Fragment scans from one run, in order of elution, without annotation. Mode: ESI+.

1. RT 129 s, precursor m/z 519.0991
293.011|1000
249.073|237
452.156|123
327.008|94
311.002|82
279.106|79
294.164|79
364.862|79
312.105|73
102.054|70

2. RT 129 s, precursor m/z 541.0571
271.032|1000
156.012|469
272.035|206
269.137|102
363.010|89
157.014|66
273.031|65
275.031|63
328.061|58
212.101|55

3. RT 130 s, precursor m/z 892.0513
622.030|1000
271.034|428
156.010|214
623.024|156
455.992|85
272.040|73
540.006|73
558.013|56
331.949|47
351.953|43

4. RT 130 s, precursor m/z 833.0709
293.012|1000
295.013|338
294.023|207
563.038|170
564.035|166
308.975|102
363.232|86
363.002|82
311.024|78
305.168|74

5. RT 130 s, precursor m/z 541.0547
271.032|1000
156.011|355
272.037|148
273.029|100

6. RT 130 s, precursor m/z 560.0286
293.015|1000
271.030|133
363.009|128
311.022|93
326.996|93
294.014|77
156.012|68
507.046|62
288.124|58
382.075|58

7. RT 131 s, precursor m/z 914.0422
293.012|1000
294.018|229
566.177|128
295.006|123
644.009|117
615.992|104
735.673|90
814.965|90
215.054|82
427.836|79

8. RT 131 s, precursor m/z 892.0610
622.029|1000
271.032|432
156.013|148
623.034|142
540.012|73
273.032|70

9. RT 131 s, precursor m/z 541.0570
271.032|1000
156.011|221
272.033|138
273.030|89
270.979|49
269.135|47
460.055|45

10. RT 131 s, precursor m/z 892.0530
622.032|1000
271.034|489
623.037|182
156.011|117
540.008|109
477.984|78
272.039|46
661.202|44
475.994|42

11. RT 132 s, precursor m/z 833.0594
293.015|1000
311.027|194
294.017|147
592.493|141
563.034|118
745.120|109
710.024|97
162.060|94
794.946|94
342.055|88

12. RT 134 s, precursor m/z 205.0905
205.093|1000
183.076|203
161.066|137
95.088|82
189.042|77
156.012|71
177.004|71

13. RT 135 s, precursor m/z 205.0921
205.091|1000
161.063|197
145.016|113
139.054|73
140.057|61
183.072|59
163.030|58
126.043|48
156.013|43
149.058|41

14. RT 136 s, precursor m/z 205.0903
205.092|1000
183.078|116
108.044|50
113.036|46
157.168|37
143.028|36
161.074|36
126.044|33
103.040|31
159.965|31

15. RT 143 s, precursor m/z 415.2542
415.256|1000
133.087|955
89.059|657
177.112|593
239.146|112
327.210|100
265.161|91
299.095|83
283.173|81
371.230|67

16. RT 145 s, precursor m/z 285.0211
156.011|1000
285.022|713
108.044|242
283.150|185
157.014|156
158.028|57
174.144|53
267.286|53
247.021|51
169.029|49

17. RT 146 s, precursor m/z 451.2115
451.212|1000
239.088|104
285.023|85
449.234|80
162.006|73
241.046|73
191.014|71
349.041|71
267.159|68
421.015|68

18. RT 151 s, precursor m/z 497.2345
495.240|1000
497.240|428
495.292|161
425.061|108
170.042|106
239.051|89
226.985|83
325.114|81
242.085|75
351.962|72

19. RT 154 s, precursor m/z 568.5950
568.592|1000
219.097|750
515.168|542
371.117|427
325.080|396
204.044|385
133.103|365
317.061|354
283.151|344
237.115|333

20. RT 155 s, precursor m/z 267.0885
249.114|1000
258.075|829
194.063|765
228.073|500
85.027|453
122.061|453
195.068|422
167.116|359
174.050|344
127.037|328

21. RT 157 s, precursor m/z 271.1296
271.132|1000
139.051|210
181.037|165
84.953|116
181.009|101
110.976|91
173.071|91
248.919|82
233.077|73
255.036|70

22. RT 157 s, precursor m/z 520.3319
520.328|1000
503.308|936
133.085|531
177.109|271
504.310|227
89.060|212
309.192|128
298.991|117
134.095|99
221.136|99

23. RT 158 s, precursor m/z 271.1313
271.129|1000
249.120|128
237.042|97
249.983|92
174.071|89
231.928|89
183.080|86
192.178|86
196.089|84
181.039|75

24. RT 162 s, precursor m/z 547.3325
547.335|1000
133.085|769
89.060|719
177.111|685
545.195|265
221.130|143
265.175|104
87.043|100
397.229|98
485.284|95

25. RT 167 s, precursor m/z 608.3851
608.388|1000
591.353|536
133.084|311
592.362|193
414.983|161
265.178|154
265.161|142
89.047|134
379.706|134
473.081|134

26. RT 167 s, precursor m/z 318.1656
318.167|1000
209.098|108
281.172|95
271.009|90
160.991|88
316.159|88
308.177|81
95.020|73
293.902|59
197.107|56

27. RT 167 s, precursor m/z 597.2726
597.272|1000
481.274|102
352.018|77
439.491|75
340.022|73
167.071|71
208.039|71
223.059|68
485.471|68
495.062|66

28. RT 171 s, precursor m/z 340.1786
340.179|1000
323.148|41
221.054|35
331.974|35
110.057|29
285.136|29
236.085|28
326.108|28
255.941|27
177.001|26

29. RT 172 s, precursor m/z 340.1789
340.179|1000
233.036|107
173.061|80
124.079|64
205.076|62
123.038|60
300.133|58
186.057|56
338.163|52
206.995|50

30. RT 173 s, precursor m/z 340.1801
288.704|1000
191.030|861
172.996|833
316.669|805
223.087|778
338.171|778
308.958|750
326.116|750
193.028|722
141.083|667

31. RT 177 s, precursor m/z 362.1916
362.193|1000
359.687|111
177.124|101
133.050|98
271.101|93
360.181|86
337.670|73
317.003|68
182.067|65
294.051|65

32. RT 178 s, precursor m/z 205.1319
205.133|1000
178.125|248
189.122|117
145.045|114
193.078|107
160.002|100
173.053|100
118.998|93
195.040|90
141.055|83

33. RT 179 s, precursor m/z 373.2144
349.005|1000
188.103|751
133.082|587
358.006|576
144.075|525
89.058|418
211.169|407
373.217|333
166.092|328
181.055|271

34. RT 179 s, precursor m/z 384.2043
384.207|1000
223.011|79
202.165|75
382.227|70
251.006|59
89.053|55
373.726|55
282.083|54
194.113|52
382.200|49

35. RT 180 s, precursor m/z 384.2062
384.206|1000
166.091|85
381.699|85
382.195|57
89.056|47
133.089|36
232.970|31
198.133|28
339.000|28
144.076|27

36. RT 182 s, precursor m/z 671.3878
671.383|1000
641.007|167
602.028|144
344.101|115
236.983|112
530.128|106
379.106|99
487.161|99
422.089|93
524.130|90

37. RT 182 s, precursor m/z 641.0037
641.004|1000
209.090|754
351.169|579
633.083|579
191.952|562
243.939|562
401.110|509
473.991|509
490.100|509
352.115|491

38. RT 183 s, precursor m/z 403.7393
381.196|1000
401.122|834
87.047|666
86.094|630
286.060|593
323.088|556
144.080|537
89.067|481
234.079|481
348.985|481

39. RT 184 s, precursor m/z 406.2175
406.220|1000
166.087|99
87.047|74
403.699|70
404.227|66
210.115|64
287.049|62
296.009|55
214.043|53
324.101|53

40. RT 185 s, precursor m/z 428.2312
428.234|1000
425.732|191
417.245|108
258.079|102
269.083|102
217.089|89
413.940|89
143.106|86
280.072|86
331.141|86

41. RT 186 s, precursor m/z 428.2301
428.231|1000
425.725|102
129.052|61
266.052|61
372.821|61
259.081|54
233.077|52
419.121|48
133.090|46
395.733|46

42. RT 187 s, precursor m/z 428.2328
428.231|1000
233.076|87
425.002|76
376.153|73
425.736|73
254.132|71
305.122|71
426.230|68
89.040|66
154.992|66

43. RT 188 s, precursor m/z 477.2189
297.147|1000
279.140|896
298.149|322
199.072|289
223.076|280
211.066|213
99.079|180
315.161|175
237.089|173
195.085|128

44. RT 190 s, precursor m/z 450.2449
450.242|1000
133.085|80
89.056|74
437.488|66
439.710|64
392.887|56
447.740|54
439.246|52
430.242|50
448.230|48

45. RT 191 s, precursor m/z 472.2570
472.259|1000
469.757|122
166.086|91
333.054|89
347.078|86
221.138|84
397.105|84
133.084|78
419.700|71
242.973|68

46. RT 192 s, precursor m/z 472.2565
472.256|1000
469.254|296
469.751|140
166.088|80
263.064|80
250.945|78
209.035|76
354.142|73
254.148|71
179.002|69

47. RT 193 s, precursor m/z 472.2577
472.255|1000
469.751|206
144.073|149
461.267|133
232.131|99
133.078|69
406.060|69
469.241|57
401.766|52
452.110|49

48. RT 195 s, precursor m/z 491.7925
453.995|1000
232.127|746
338.857|709
471.199|691
191.033|600
199.999|545
307.126|545
469.258|527
329.132|473
175.081|455

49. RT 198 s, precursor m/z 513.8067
188.108|1000
207.140|655
505.292|637
127.029|618
344.103|618
225.080|600
389.659|600
423.051|582
451.972|582
285.024|564

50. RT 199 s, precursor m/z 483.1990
483.198|1000
481.282|117
462.197|93
246.930|80
481.236|78
371.808|76
169.004|72
281.008|65
443.977|63
395.172|61

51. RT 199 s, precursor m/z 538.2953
538.295|1000
535.269|202
527.823|90
536.328|83
89.058|81
311.077|67
428.150|62
247.950|60
243.114|58
349.964|58

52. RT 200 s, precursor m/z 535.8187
185.015|1000
516.806|955
527.307|932
209.145|773
372.101|773
258.088|727
166.094|682
320.679|682
457.451|682
276.163|659

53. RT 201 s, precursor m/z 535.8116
309.194|1000
144.084|970
254.147|941
441.064|941
196.953|882
283.112|853
390.872|823
524.425|823
124.074|794
169.030|764

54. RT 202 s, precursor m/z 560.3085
560.312|1000
557.839|72
188.093|65
558.350|58
144.074|54
232.123|54
380.146|49
248.122|47
538.683|47
557.286|45

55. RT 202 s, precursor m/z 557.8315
177.112|1000
227.009|843
144.083|706
555.241|706
188.102|647
336.095|647
519.178|647
99.041|608
273.222|608
369.000|588

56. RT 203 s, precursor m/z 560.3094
560.310|1000
557.839|64
144.078|57
254.132|57
495.165|53
345.051|51
89.065|45
226.966|45
270.992|45
349.204|45

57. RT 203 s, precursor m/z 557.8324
188.104|1000
549.305|663
389.145|410
275.151|398
371.104|398
210.113|385
215.111|385
232.032|349
458.178|349
451.162|325

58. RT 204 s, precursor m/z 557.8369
89.060|1000
80.054|533
232.128|483
264.113|483
557.845|483
191.094|467
273.004|467
546.692|467
501.309|450
212.918|433

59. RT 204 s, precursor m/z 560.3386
133.086|1000
177.112|841
89.059|623
155.100|533
557.809|217
175.099|210
557.303|199
199.127|167
529.318|167
124.082|145

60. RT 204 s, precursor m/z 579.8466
579.846|1000
571.841|918
209.082|808
571.333|713
102.068|562
369.857|562
302.068|548
220.974|507
560.783|452
276.154|397

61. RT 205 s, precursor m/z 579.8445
521.295|1000
117.063|515
177.112|379
89.060|340
573.264|311
257.008|301
330.904|291
166.095|282
257.973|272
365.028|272

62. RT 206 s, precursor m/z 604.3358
604.334|1000
173.043|57
435.244|50
463.267|49
602.326|43
133.087|39
417.053|36
601.296|36
151.091|35
181.044|35

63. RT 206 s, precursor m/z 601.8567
601.854|1000
298.177|542
467.163|542
133.090|472
521.091|472
212.096|458
360.111|458
373.716|458
418.127|458
267.146|431

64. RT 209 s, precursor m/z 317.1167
317.116|1000
107.049|416
251.094|259
260.102|209
185.039|202
291.042|189
194.046|156
249.036|136
201.006|127
98.974|119

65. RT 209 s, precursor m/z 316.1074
316.108|1000
259.095|199
107.045|158
185.044|156
291.039|140
260.102|124
297.164|122
251.101|117
150.033|113
133.059|108

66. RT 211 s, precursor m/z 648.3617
648.361|1000
645.882|124
645.358|107
645.023|93
646.369|93
637.379|80
259.142|68
527.748|63
262.134|59
452.104|56

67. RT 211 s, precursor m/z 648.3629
648.360|1000
133.084|122
645.015|107
645.854|97
622.029|90
646.391|88
177.114|85
250.907|64
592.004|63
645.349|63

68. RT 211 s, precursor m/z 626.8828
624.032|1000
623.034|426
622.029|214
245.942|152
133.088|136
625.031|126
243.935|121
311.946|101
560.025|96
247.929|78

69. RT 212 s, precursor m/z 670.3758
670.371|1000
501.175|268
667.365|256
659.383|232
667.896|232
667.316|199
357.131|149
277.096|134
501.675|107
609.344|107

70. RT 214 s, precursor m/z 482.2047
283.170|1000
482.202|729
260.100|454
107.046|391
189.132|300
284.170|203
170.010|193
220.088|169
265.197|159
171.117|155

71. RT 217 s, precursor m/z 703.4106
644.010|1000
645.003|215
622.038|173
682.218|160
486.175|117
415.358|111
541.508|107
269.051|101
342.950|101
602.026|101

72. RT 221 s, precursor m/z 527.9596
527.952|1000
525.954|298
526.282|274
89.058|232
133.086|223
232.128|111
188.100|108
235.787|108
526.018|105
121.025|102

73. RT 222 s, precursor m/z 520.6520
133.084|1000
177.112|635
89.057|495
221.140|462
102.067|375
111.073|279
155.095|272
178.121|262
517.951|243
265.176|199

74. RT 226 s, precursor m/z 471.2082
309.150|1000
310.146|173
207.082|100
229.090|81
162.068|62
161.064|58
236.077|55
191.079|47
292.033|47
195.083|46

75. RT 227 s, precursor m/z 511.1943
511.197|1000
451.905|98
141.085|78
296.760|73
116.920|68
228.105|68
302.031|68
121.065|66
169.090|66
310.159|66

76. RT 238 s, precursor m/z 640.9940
641.001|1000
602.014|857
181.049|563
399.055|302
167.072|294
351.195|294
210.043|254
210.925|254
382.014|246
516.537|246

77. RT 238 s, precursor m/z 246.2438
246.244|1000
213.097|121
229.234|68
167.089|53
228.233|50

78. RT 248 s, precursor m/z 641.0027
602.016|1000
622.036|577
185.956|433
153.092|351
483.094|330
540.028|330
262.102|299
637.673|299
212.138|278
518.351|278

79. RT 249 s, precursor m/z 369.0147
367.213|1000
338.756|507
348.994|507
235.078|387
247.929|387
297.996|387
367.011|387
285.953|373
320.953|373
348.030|373

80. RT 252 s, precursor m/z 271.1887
271.188|1000
171.007|127
125.011|85
253.109|85
243.002|76
198.086|73
251.080|73
227.135|70
181.051|60
115.036|54

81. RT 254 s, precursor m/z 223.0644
223.066|1000
209.027|559
202.101|520
196.973|493
162.903|468
208.022|442
128.985|416
139.117|416
192.096|377
136.020|351

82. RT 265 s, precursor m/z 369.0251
349.005|1000
328.996|398
319.730|381
348.000|365
327.127|356
288.737|305
247.937|280
149.942|271
185.986|254
285.949|254

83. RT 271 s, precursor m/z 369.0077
348.004|1000
350.014|842
339.002|697
349.003|697
367.143|447
367.256|447
161.095|434
355.350|395
367.081|395
132.000|382

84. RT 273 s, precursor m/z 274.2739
274.275|1000
256.263|61
222.946|39
261.002|38
85.059|36
189.000|35
189.159|35
88.074|32
177.123|32
187.029|32

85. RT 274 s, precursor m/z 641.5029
641.512|1000
543.982|608
509.662|594
566.882|536
193.025|449
343.123|435
418.672|435
513.037|406
591.573|406
362.199|391

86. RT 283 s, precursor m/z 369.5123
349.001|1000
367.266|768
331.950|638
288.682|609
326.932|594
327.739|551
308.993|507
360.008|507
367.187|507
267.938|493

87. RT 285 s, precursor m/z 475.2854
475.287|1000
196.027|111
429.190|97
227.112|89
473.373|89
321.126|86
402.990|86
473.305|84
339.074|70
408.014|70

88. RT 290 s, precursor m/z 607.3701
607.368|1000
605.404|180
605.364|103
391.992|87
187.014|82
181.041|79
356.988|75
559.488|75
107.063|70
242.072|65

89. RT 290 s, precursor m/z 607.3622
607.366|1000
605.389|110
604.359|87
172.141|84
403.238|84
582.286|84
343.152|78
516.708|78
244.965|70
501.456|70

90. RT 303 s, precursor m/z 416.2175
119.085|1000
135.076|192
76.042|131
389.004|113
149.099|107
133.063|100
297.866|100
354.121|100
120.086|96
218.092|93

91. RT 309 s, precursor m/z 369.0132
353.237|1000
247.932|936
225.992|851
347.993|723
303.668|702
327.964|639
353.420|639
245.041|617
349.005|617
355.965|596

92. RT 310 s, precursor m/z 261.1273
214.008|1000
206.056|967
177.012|871
226.932|742
197.034|709
220.062|709
252.155|709
218.880|645
116.987|580
241.217|516

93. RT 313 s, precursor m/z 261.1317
261.131|1000
250.121|118
159.955|95
214.064|88
229.987|78
219.018|59

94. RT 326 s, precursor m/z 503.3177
503.318|1000
314.888|108
501.278|104
501.796|80
370.995|74
384.034|69
474.675|69
346.215|67
369.080|65
318.079|63

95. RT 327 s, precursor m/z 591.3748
591.369|1000
151.083|135
165.066|126
328.151|117
160.059|100
370.755|97
547.100|97
462.977|91
472.193|88
476.239|88

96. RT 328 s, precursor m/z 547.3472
547.344|1000
507.499|131
459.165|125
376.222|115
280.976|111
545.358|111
305.171|104
259.089|98
463.104|88
545.410|84

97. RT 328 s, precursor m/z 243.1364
243.134|1000
187.016|125
149.006|96
180.130|96
170.940|70
212.098|70
104.900|55
141.964|55
149.096|49
209.033|49

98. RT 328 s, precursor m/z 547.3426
547.348|1000
200.056|130
160.973|123
404.050|91
497.535|91
499.025|91
438.964|88
545.315|88
490.524|84
510.562|84

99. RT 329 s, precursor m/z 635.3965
635.401|1000
633.349|124
446.899|110
622.026|104
230.984|100
321.133|100
451.183|97
513.136|97
245.185|94
483.436|84

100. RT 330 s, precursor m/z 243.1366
243.137|1000
171.001|82
237.975|68
225.185|56
126.101|54
221.127|51

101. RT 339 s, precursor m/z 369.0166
358.007|1000
367.285|807
339.009|629
353.428|613
348.160|548
349.722|532
176.962|516
346.831|500
276.146|484
329.097|436

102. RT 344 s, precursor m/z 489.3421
489.340|1000
187.061|163
420.177|100
85.030|90
442.193|83
127.036|77
125.134|71
293.879|71
317.182|65
284.916|63

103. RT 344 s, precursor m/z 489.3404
489.343|1000
187.062|221
419.180|123
437.178|110
487.325|108
401.163|91
300.054|64
452.314|62
169.060|60
450.082|60

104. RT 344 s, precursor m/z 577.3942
577.395|1000
259.078|305
339.223|119
575.382|113
191.110|105
241.065|94
177.162|86
173.096|84
283.254|81
323.931|81

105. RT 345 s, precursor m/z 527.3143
527.318|1000
525.320|99
341.310|87
313.207|73
152.057|71
433.043|69
496.561|65
355.139|59
525.240|59
518.894|55

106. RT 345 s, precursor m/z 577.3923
577.393|1000
259.082|176
283.264|143
297.693|107
124.053|99
273.992|99
305.147|99
502.750|96
543.278|88
260.084|85

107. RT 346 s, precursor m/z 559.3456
259.081|1000
241.073|388
260.079|285
541.343|222
127.035|156
85.029|135
115.036|121
263.079|79
145.046|77
163.111|77

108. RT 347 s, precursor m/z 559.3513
259.080|1000
241.074|353
559.356|132
540.322|105
541.340|98
145.051|92
97.106|75
181.050|70
557.344|66
247.241|64

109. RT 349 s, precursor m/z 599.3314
537.342|1000
299.079|764
485.297|727
556.352|727
451.217|636
540.166|619
576.202|582
447.684|528
434.963|509
503.982|509

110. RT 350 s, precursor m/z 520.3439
520.340|1000
184.074|152
162.065|111
517.273|111
245.040|102
338.286|99
394.909|99
99.986|90
286.089|82
423.258|82

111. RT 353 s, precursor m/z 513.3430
513.344|1000
207.043|77
507.657|77
392.220|72
277.092|69
511.319|69
354.197|67
379.066|67
473.510|67
369.310|64

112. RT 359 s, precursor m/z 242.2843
242.285|1000
175.987|74
127.066|71
176.891|68
131.087|61
237.081|61
198.001|58

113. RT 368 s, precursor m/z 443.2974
443.299|1000
149.132|55
441.314|53
371.085|49
293.686|45
89.060|43
368.835|42
310.991|40
430.173|40
342.205|38

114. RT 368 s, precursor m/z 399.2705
399.271|1000
115.963|168
131.974|127
247.933|124
379.311|102
383.279|96
133.971|91
356.997|91
229.912|85
263.141|69

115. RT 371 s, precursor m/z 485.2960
379.169|1000
328.983|848
402.190|818
233.034|788
246.023|788
349.200|788
466.436|757
194.959|727
434.916|697
216.969|667

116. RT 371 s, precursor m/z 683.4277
611.855|1000
133.084|966
288.996|931
296.225|931
438.718|931
637.340|931
597.330|897
87.043|862
237.032|862
125.095|827

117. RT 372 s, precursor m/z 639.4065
639.411|1000
527.328|75
303.128|67
261.170|65
621.070|65
628.250|61
97.028|59
187.081|59
483.267|57
602.015|57

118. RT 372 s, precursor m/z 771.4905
771.482|1000
413.006|77
425.145|77
237.923|70
768.456|70
421.183|68
610.521|68
165.128|66
402.151|66
509.256|66
